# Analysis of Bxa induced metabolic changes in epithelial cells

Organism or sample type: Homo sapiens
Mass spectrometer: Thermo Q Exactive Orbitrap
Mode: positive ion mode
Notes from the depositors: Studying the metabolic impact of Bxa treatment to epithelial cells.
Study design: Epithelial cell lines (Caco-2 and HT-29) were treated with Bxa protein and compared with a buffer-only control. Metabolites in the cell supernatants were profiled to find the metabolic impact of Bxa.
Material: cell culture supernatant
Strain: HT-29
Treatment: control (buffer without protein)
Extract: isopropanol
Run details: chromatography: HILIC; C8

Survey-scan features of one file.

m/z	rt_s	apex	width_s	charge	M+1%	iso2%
739.573	438	2.7e4	3	1	40	-
78.286	438	2.4e4	3	-	-	-
726.059	438	1.3e5	2	1	17	-
74.096	438	1.1e5	2	1	5	-
759.551	438	5.1e4	2	2	82	-
533.105	438	4.4e4	4	1	17	-
78.175	438	4.2e4	3	-	-	-
482.219	438	3.6e4	1	-	-	-
80.617	438	3.0e4	3	-	-	-
671.876	438	2.5e4	2	-	-	-
686.182	438	2.3e4	3	1	20	-
80.618	438	2.1e4	3	-	-	-
114.066	438	2.1e4	5	-	-	-
397.130	438	1.2e5	2	1	14	-
316.321	438	7.6e4	5	1	19	-
144.982	438	5.4e4	4	-	-	-
118.086	438	5.0e4	4	-	-	-
601.093	438	3.8e4	2	-	-	-
165.113	438	3.7e4	4	-	-	-
134.060	438	3.6e4	4	-	-	-
527.350	438	3.4e4	1	-	-	-
629.331	438	2.3e4	1	-	-	-
794.047	438	2.2e4	2	-	-	-
669.080	438	2.0e4	2	-	-	-
448.016	439	1.2e5	4	1	11	-
516.003	439	1.1e5	4	1	13	-
183.074	439	9.0e4	3	1	7	-
583.991	439	5.3e4	5	1	15	-
651.978	439	4.5e4	5	1	16	-
719.966	439	2.9e4	4	-	-	-
787.953	439	2.4e4	3	-	-	-
146.980	439	2.1e4	5	-	-	-
792.533	439	2.0e4	3	-	-	-
244.053	439	9.4e4	8	1	11	-
380.029	439	8.8e4	4	1	10	-
102.128	439	7.0e4	5	-	-	-
689.560	439	4.7e4	2	1	41	9
262.180	439	2.3e4	4	1	26	-
181.108	439	4.7e4	3	-	-	-
723.542	440	1.6e5	3	1	56	-
